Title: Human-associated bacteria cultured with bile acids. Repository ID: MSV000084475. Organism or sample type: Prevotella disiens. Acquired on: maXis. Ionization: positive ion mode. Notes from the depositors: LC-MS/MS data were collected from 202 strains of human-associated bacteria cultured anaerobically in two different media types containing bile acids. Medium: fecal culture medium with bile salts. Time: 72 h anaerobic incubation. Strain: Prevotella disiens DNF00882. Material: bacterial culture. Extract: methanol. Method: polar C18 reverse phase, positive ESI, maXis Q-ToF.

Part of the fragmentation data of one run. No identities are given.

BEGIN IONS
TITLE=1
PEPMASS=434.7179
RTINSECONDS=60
86.059 625
86.095 296
129.102 781
136.085 230
147.075 288
152.052 469
155.080 769
159.071 460
169.094 271
170.082 275
171.078 806
197.103 666
198.112 300
210.118 230
214.124 296
217.079 243
228.115 230
242.122 300
244.125 962
247.076 238
270.145 243
301.156 300
310.154 275
313.665 440
341.156 255
342.188 456
349.189 255
356.206 452
361.684 358
367.176 263
384.193 345
400.826 317
414.196 999
427.243 308
428.247 386
432.213 234
END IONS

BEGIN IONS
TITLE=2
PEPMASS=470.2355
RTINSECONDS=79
90.056 210
127.089 394
134.015 214
138.063 206
143.081 566
147.075 999
152.058 339
153.056 214
155.088 287
156.074 206
167.085 339
169.095 223
171.076 223
187.073 313
187.110 279
191.132 249
197.106 643
213.119 214
217.098 223
246.995 253
266.083 240
313.157 394
339.148 232
358.224 339
361.681 279
362.182 214
369.189 214
384.221 270
394.201 210
397.201 309
427.242 682
428.237 232
443.757 279
455.235 515
456.246 219
467.223 244
END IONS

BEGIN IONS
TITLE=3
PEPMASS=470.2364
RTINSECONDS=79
127.048 491
129.103 741
136.062 653
143.117 644
155.081 508
169.097 838
170.101 620
171.076 999
187.106 870
199.106 572
209.079 419
211.107 919
213.122 467
226.123 854
228.097 467
241.131 588
242.121 685
251.101 540
271.145 475
283.139 733
285.145 419
293.119 628
299.126 467
303.181 419
311.178 999
316.170 701
318.362 524
334.177 524
339.161 725
340.201 467
347.680 733
353.009 459
397.203 451
427.224 628
455.226 685
456.242 830
END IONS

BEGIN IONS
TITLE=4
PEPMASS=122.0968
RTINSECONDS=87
77.039 474
78.042 55
78.983 52
79.056 425
80.055 34
81.033 43
90.950 50
96.997 52
97.950 34
103.054 747
104.059 113
105.044 122
105.070 999
106.055 42
106.072 55
120.080 99
120.092 87
END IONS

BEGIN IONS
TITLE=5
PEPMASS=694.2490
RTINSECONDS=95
112.049 82
115.041 80
133.052 72
136.072 117
177.058 78
198.093 93
234.110 216
244.100 132
248.097 105
252.131 82
253.097 93
280.118 999
281.121 134
282.127 91
298.125 78
302.914 97
345.176 78
347.173 91
355.148 97
369.196 150
375.148 89
391.102 93
397.153 97
413.179 78
472.239 86
479.236 93
484.201 107
488.906 80
489.992 84
498.529 105
504.233 87
522.152 80
593.249 84
597.291 74
622.031 111
631.257 111
END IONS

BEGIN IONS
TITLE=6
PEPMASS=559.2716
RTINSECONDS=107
85.033 129
88.038 92
115.044 192
116.071 84
120.084 88
127.091 92
129.104 113
131.058 106
131.072 96
133.052 131
144.119 96
152.060 94
159.079 92
171.077 151
190.096 115
234.113 332
242.154 113
252.125 285
256.094 90
260.122 262
262.106 235
268.137 98
279.152 90
280.118 999
312.160 84
314.106 113
336.086 102
349.182 102
356.161 86
394.461 88
448.230 149
456.108 108
458.195 115
508.156 115
543.259 102
557.216 84
END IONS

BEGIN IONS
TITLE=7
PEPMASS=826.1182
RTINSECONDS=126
118.065 21
188.071 377
189.075 30
205.099 154
540.001 24
622.030 999
623.038 110
624.038 30
END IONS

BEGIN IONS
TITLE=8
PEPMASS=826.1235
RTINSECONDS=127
133.051 25
146.063 28
159.093 38
188.072 356
189.077 30
205.099 108
206.098 36
280.113 30
558.022 20
622.029 999
623.039 171
624.026 24
706.127 23
END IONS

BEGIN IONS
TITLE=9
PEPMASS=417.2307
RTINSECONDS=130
84.082 188
85.027 87
102.111 104
116.075 78
128.084 160
129.106 243
130.069 198
136.077 999
137.080 78
139.087 90
146.096 141
148.054 122
152.058 85
169.095 106
181.095 165
188.074 188
195.112 80
205.101 169
216.100 92
226.166 89
228.172 87
239.149 209
242.101 83
256.154 106
257.128 96
266.131 82
273.106 97
300.905 80
311.038 87
312.178 130
322.306 90
328.657 139
349.084 125
351.184 125
367.226 129
380.275 96
END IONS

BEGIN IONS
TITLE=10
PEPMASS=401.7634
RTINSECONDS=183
86.096 117
110.072 324
116.069 28
120.080 29
138.067 67
166.061 390
167.065 39
178.132 40
183.150 107
211.142 79
217.148 25
223.157 298
224.155 27
229.114 28
229.155 632
230.159 126
233.140 101
234.125 231
235.159 26
242.958 30
251.151 999
252.154 200
261.136 104
262.136 42
279.147 91
287.180 23
291.214 37
319.225 52
324.227 73
325.229 24
346.227 33
364.235 557
365.242 132
366.235 27
376.199 361
377.200 69
END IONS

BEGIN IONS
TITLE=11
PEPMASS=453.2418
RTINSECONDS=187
120.080 999
141.106 89
165.102 72
169.095 116
171.154 68
186.126 60
194.121 115
197.090 118
199.109 195
199.177 61
217.134 257
219.149 475
227.104 391
229.117 168
231.170 62
235.112 68
238.040 76
243.140 66
245.130 176
247.147 146
250.119 62
258.129 62
268.165 60
273.009 60
296.161 130
300.170 67
316.155 91
318.179 160
327.232 58
338.135 63
344.181 225
345.190 99
419.161 61
420.234 58
441.177 66
446.204 66
END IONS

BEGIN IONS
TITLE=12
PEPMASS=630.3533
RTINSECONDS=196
86.095 59
98.028 31
110.073 54
136.079 51
165.064 28
173.129 31
183.148 67
187.108 291
197.127 36
211.146 49
215.102 62
228.134 52
229.155 999
230.158 169
249.115 39
251.149 61
261.136 29
285.164 27
337.225 42
342.173 40
343.153 29
344.151 43
357.175 33
393.194 31
406.972 28
411.714 40
426.300 27
458.190 73
461.284 41
466.245 28
499.260 38
567.675 41
567.944 27
571.279 68
598.759 27
607.319 62
END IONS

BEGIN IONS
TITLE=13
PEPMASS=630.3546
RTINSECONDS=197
102.054 20
110.071 39
120.085 26
136.074 27
183.151 29
187.107 191
188.112 27
215.103 67
229.155 999
230.159 129
244.094 22
261.122 20
289.162 31
312.154 24
343.168 26
365.198 39
371.152 24
462.294 22
478.272 23
494.227 20
571.270 62
579.322 32
607.308 37
END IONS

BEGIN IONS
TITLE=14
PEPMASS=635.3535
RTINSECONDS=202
84.048 123
84.082 65
86.096 181
136.076 999
153.054 64
181.098 581
183.149 122
185.164 78
200.078 74
241.086 86
258.110 175
264.136 67
275.103 85
276.104 76
292.130 308
293.132 158
306.152 74
391.725 69
392.178 65
429.181 70
470.224 86
497.275 87
519.307 65
526.463 68
558.287 67
581.321 68
587.335 79
601.518 75
602.027 70
612.863 65
613.380 96
626.865 89
632.643 78
END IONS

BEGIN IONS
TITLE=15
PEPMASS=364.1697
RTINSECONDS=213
91.055 32
93.070 39
103.053 94
104.062 39
120.082 999
120.111 27
121.084 147
166.090 35
221.094 62
249.940 23
262.132 35
277.107 29
284.144 27
285.128 58
291.109 24
301.094 27
303.132 40
317.141 55
326.141 271
327.148 33
335.148 24
349.154 109
354.144 24
358.156 44
END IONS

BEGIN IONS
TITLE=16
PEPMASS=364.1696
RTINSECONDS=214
84.044 25
93.071 46
103.056 91
120.081 999
121.085 48
141.106 24
166.089 36
173.049 23
213.095 24
236.112 28
257.080 30
262.123 78
264.122 27
275.131 43
284.134 43
285.129 63
294.136 24
317.140 63
326.146 387
327.149 36
335.661 30
340.143 68
341.148 24
344.125 23
349.155 67
349.672 30
END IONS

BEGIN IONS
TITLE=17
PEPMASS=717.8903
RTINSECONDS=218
86.096 343
129.101 172
147.076 819
169.132 354
216.094 139
230.123 115
245.117 999
246.130 128
258.107 111
260.161 504
268.202 217
282.147 130
300.154 117
325.228 119
393.236 124
395.193 182
409.204 428
410.201 182
411.209 106
436.283 154
480.283 217
508.279 465
509.280 315
549.878 124
556.910 104
583.271 109
583.321 404
584.326 339
586.798 109
588.971 148
607.345 128
623.810 137
632.561 111
658.585 115
679.814 106
708.315 126
END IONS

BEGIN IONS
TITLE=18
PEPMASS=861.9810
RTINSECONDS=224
84.044 44
134.045 33
173.130 41
197.138 31
215.140 33
239.077 28
257.087 26
299.112 27
301.156 31
313.157 47
314.182 32
342.237 29
358.192 29
358.711 29
360.212 34
383.685 28
410.210 30
419.237 39
442.730 27
535.790 24
546.277 45
566.778 29
599.308 31
617.299 26
624.401 26
624.648 28
638.839 26
645.297 25
741.953 40
744.925 25
805.953 26
812.953 50
813.461 26
813.893 26
857.554 52
861.981 999
END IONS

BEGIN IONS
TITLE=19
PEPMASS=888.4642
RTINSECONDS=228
86.095 168
120.079 115
159.095 157
183.151 159
211.148 176
228.140 132
246.121 143
261.093 115
274.122 112
286.185 118
292.129 999
293.135 167
324.229 132
403.160 372
412.983 126
420.187 156
421.165 115
425.269 122
452.286 137
453.276 145
516.262 196
533.284 129
564.804 123
571.260 137
621.348 249
621.851 190
677.888 145
678.400 165
678.893 129
742.414 206
742.912 217
743.402 146
744.392 284
785.925 276
821.415 217
888.477 201
END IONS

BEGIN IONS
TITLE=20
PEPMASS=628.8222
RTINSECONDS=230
110.074 149
120.081 999
147.073 81
190.980 136
213.088 106
219.114 94
223.109 372
227.102 393
245.124 157
247.142 81
267.154 366
268.160 151
280.157 85
295.143 285
318.180 195
319.181 79
322.156 81
323.181 87
324.226 79
326.173 350
348.096 145
359.209 112
366.160 83
394.231 124
394.337 85
403.720 98
440.006 85
471.224 195
524.791 81
548.275 145
549.287 108
552.263 83
558.798 90
562.297 90
583.571 94
618.285 122
END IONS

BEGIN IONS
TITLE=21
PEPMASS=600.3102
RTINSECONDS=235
120.080 999
121.083 70
166.087 627
167.089 128
169.099 127
199.107 217
217.131 157
219.140 99
227.105 627
228.108 138
245.127 406
246.131 80
247.144 62
265.157 333
267.152 469
268.157 89
295.144 534
316.170 149
321.196 85
326.170 340
327.175 133
346.177 71
374.173 114
394.213 340
413.220 94
465.248 193
468.243 127
471.220 196
491.251 365
492.250 111
534.304 62
539.278 67
542.261 169
562.313 76
563.300 64
570.296 86
END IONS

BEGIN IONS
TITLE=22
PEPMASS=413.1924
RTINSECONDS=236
76.964 70
80.948 29
103.053 41
110.071 36
120.081 999
153.017 39
166.089 129
237.057 45
258.861 38
285.116 51
292.869 41
295.141 60
321.021 47
326.133 81
330.969 34
335.160 54
340.139 42
341.827 55
351.107 45
353.881 39
355.138 27
367.938 35
371.150 42
374.214 54
389.693 69
390.678 69
399.238 47
399.677 210
400.180 55
400.694 60
END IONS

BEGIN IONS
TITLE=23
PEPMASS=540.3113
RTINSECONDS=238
107.048 123
120.080 247
126.054 121
132.105 314
148.007 650
200.107 126
223.149 119
245.134 142
279.173 130
297.203 196
310.140 289
343.182 196
381.203 130
395.257 813
396.051 133
396.272 177
409.220 214
410.039 123
411.225 193
413.265 729
413.385 121
436.262 147
443.250 119
473.273 442
474.290 179
484.241 778
485.249 328
486.270 172
502.261 999
503.269 179
508.285 140
509.285 331
520.270 619
521.278 324
522.275 142
538.275 429
END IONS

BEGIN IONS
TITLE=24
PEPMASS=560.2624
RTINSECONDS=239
120.086 9
122.103 11
133.032 9
187.152 13
206.116 11
211.095 9
226.120 15
278.886 9
292.134 9
338.870 9
349.657 12
366.190 9
376.086 9
384.184 12
389.123 9
396.705 11
406.982 11
420.200 11
429.210 10
436.428 9
479.740 10
500.749 11
502.738 15
503.248 11
505.761 15
506.179 11
506.238 18
513.073 14
517.210 9
519.786 9
521.257 12
535.311 16
554.243 19
556.231 9
558.240 54
560.263 999
END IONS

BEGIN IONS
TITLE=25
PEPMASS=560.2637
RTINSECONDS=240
79.054 13
84.042 11
86.098 15
110.073 12
115.010 10
129.104 11
138.126 12
155.016 11
187.115 20
214.094 13
239.013 10
244.028 11
290.094 14
305.875 11
315.109 15
337.259 20
374.168 12
375.982 14
379.113 11
381.196 11
386.979 11
396.270 12
396.695 11
422.164 13
427.187 11
435.865 13
448.230 13
457.737 14
480.245 11
486.228 10
487.239 13
515.217 13
540.237 19
557.244 32
558.239 36
560.263 999
END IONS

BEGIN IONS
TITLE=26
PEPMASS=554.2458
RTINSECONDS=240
136.078 20
161.073 15
164.091 13
177.064 28
185.095 13
195.115 26
209.064 16
211.134 13
216.877 19
222.982 18
230.908 15
231.131 18
239.166 17
268.077 18
280.848 15
288.136 14
303.184 17
348.192 20
355.158 15
358.238 13
382.296 13
394.127 13
395.261 25
409.223 17
424.973 17
429.101 15
447.506 15
465.246 16
467.829 17
483.257 13
500.220 58
510.240 13
519.224 15
536.239 110
538.261 17
554.250 999
END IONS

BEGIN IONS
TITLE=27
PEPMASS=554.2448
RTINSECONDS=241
86.098 52
97.066 37
123.114 52
150.899 47
162.072 65
162.915 40
220.934 34
223.111 45
229.856 55
253.132 63
266.877 44
277.909 39
298.208 39
336.162 37
340.793 52
357.890 56
359.167 63
389.269 46
396.268 36
411.204 55
418.832 42
420.017 50
420.994 55
459.791 47
488.749 50
494.716 57
497.177 34
500.221 40
501.214 61
518.227 38
519.562 40
527.092 43
536.229 85
537.237 56
538.273 44
554.247 999
END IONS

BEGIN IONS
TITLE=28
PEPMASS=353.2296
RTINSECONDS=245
105.071 47
130.082 38
135.106 68
147.003 64
155.087 92
161.021 85
175.133 75
209.068 76
210.847 43
212.099 92
212.943 85
225.134 76
230.913 71
258.896 61
259.141 69
265.008 92
289.123 45
293.222 47
305.180 88
310.901 42
313.090 76
315.273 64
328.862 54
353.229 999
END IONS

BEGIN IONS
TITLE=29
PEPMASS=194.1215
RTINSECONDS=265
84.044 32
99.991 46
107.050 266
108.052 37
109.957 28
113.941 37
131.005 63
135.044 999
150.943 39
153.102 30
177.063 53
180.030 47
190.967 38
192.051 38
192.084 38
194.118 148
END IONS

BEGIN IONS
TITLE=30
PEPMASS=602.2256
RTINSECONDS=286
93.068 119
156.951 88
175.144 93
194.163 99
208.951 71
229.153 44
254.981 115
267.073 82
277.976 64
279.099 49
281.921 60
290.857 73
332.878 84
337.857 51
354.901 126
392.820 84
398.868 148
414.757 90
419.766 86
423.881 84
441.031 44
446.936 66
466.892 62
521.197 51
542.219 51
544.154 71
544.266 999
545.265 302
546.248 55
END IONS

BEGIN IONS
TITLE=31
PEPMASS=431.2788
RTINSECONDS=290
82.946 100
84.961 168
86.094 110
115.076 89
128.954 105
163.122 107
177.073 118
183.115 100
186.914 134
224.937 115
262.013 102
272.963 89
274.931 79
278.814 76
284.891 63
305.916 89
312.144 55
314.936 89
316.875 121
332.858 92
368.984 76
369.301 55
381.032 134
386.238 66
429.260 304
431.280 999
END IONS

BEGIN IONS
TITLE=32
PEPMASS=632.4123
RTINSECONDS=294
245.156 30
319.243 25
337.253 48
355.264 999
356.266 270
357.271 51
373.275 211
374.276 56
410.256 21
428.271 35
431.277 174
432.282 41
437.272 27
437.776 28
447.241 170
448.243 43
465.252 309
466.256 62
483.260 43
END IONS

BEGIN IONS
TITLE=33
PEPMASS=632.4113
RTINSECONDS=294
337.252 39
355.263 999
356.266 297
357.267 31
373.274 246
374.278 41
401.256 33
419.262 35
428.271 26
431.279 214
432.279 56
437.275 37
447.242 167
448.243 41
465.253 193
466.254 100
467.257 28
483.265 61
END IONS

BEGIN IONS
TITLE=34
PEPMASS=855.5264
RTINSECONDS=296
86.100 71
126.056 38
140.950 39
158.968 88
197.127 39
293.102 49
296.188 36
313.174 47
323.143 43
346.107 39
355.265 70
358.226 46
417.240 59
431.280 170
432.279 62
447.249 234
448.244 131
453.257 145
465.254 430
466.263 118
468.262 40
473.237 78
483.261 65
543.224 54
584.276 45
623.922 53
624.870 50
638.176 37
657.335 49
659.847 63
684.875 45
727.351 40
740.350 37
743.825 50
751.489 43
855.526 999
END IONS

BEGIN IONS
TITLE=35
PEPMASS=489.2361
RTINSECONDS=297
80.947 685
175.032 87
187.153 80
199.145 109
231.016 89
231.076 100
267.095 87
271.106 78
298.886 78
301.148 92
342.256 83
345.129 74
355.255 132
356.278 80
357.035 74
361.026 82
393.217 143
402.219 141
403.118 72
410.204 87
411.222 163
416.206 74
429.237 82
430.236 111
431.281 524
432.279 247
433.254 120
434.243 91
438.237 72
447.242 511
448.240 100
453.259 629
454.263 209
456.747 89
465.252 999
483.262 370
END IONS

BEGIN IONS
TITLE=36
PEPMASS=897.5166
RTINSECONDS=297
80.949 62
84.047 34
110.073 34
115.087 30
167.118 27
215.138 27
217.138 61
275.130 28
295.143 29
355.265 40
377.164 27
412.198 34
431.276 105
432.275 47
453.267 120
454.262 84
465.255 60
489.233 999
490.243 196
490.318 40
491.238 315
492.239 133
541.285 39
564.811 33
651.394 29
655.316 40
690.857 31
727.205 27
728.367 42
769.483 33
826.735 32
859.523 34
861.543 49
862.557 28
887.486 28
893.500 29
END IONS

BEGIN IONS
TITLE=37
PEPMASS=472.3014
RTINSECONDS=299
107.084 96
136.066 137
136.920 116
140.068 71
145.101 64
178.890 64
217.040 132
225.162 75
253.099 82
256.896 50
265.050 125
274.187 66
277.144 75
291.109 116
294.128 96
298.863 66
323.092 169
337.257 87
344.930 87
355.267 235
364.012 105
380.220 103
402.796 84
417.249 75
429.174 52
431.277 794
432.283 351
436.248 68
438.247 80
447.245 89
459.977 50
472.300 999
END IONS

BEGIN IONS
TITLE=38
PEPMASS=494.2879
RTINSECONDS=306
129.102 97
141.014 104
162.046 84
163.002 93
186.923 86
188.910 78
217.948 130
224.877 71
264.138 54
273.061 114
278.202 71
281.112 67
292.936 121
306.888 76
314.842 99
314.912 99
331.959 91
360.975 45
363.185 60
364.802 80
382.870 82
394.209 112
402.945 69
413.016 112
429.238 45
433.187 80
453.249 177
454.260 54
455.211 101
457.296 71
458.838 60
485.264 117
492.275 76
494.283 999
END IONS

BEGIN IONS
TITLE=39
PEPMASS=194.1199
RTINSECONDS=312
99.002 59
105.069 68
107.050 723
108.051 49
118.947 81
126.043 79
128.949 76
129.988 74
133.961 90
134.896 56
135.045 999
136.048 200
145.852 49
157.963 44
170.927 54
179.076 68
188.923 51
190.960 105
END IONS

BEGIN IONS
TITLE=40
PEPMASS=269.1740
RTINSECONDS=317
85.101 417
107.085 472
120.087 354
121.027 236
136.061 260
150.975 354
162.127 260
164.929 260
173.998 330
183.097 354
186.224 999
195.789 291
204.054 220
211.088 299
229.056 260
235.953 401
END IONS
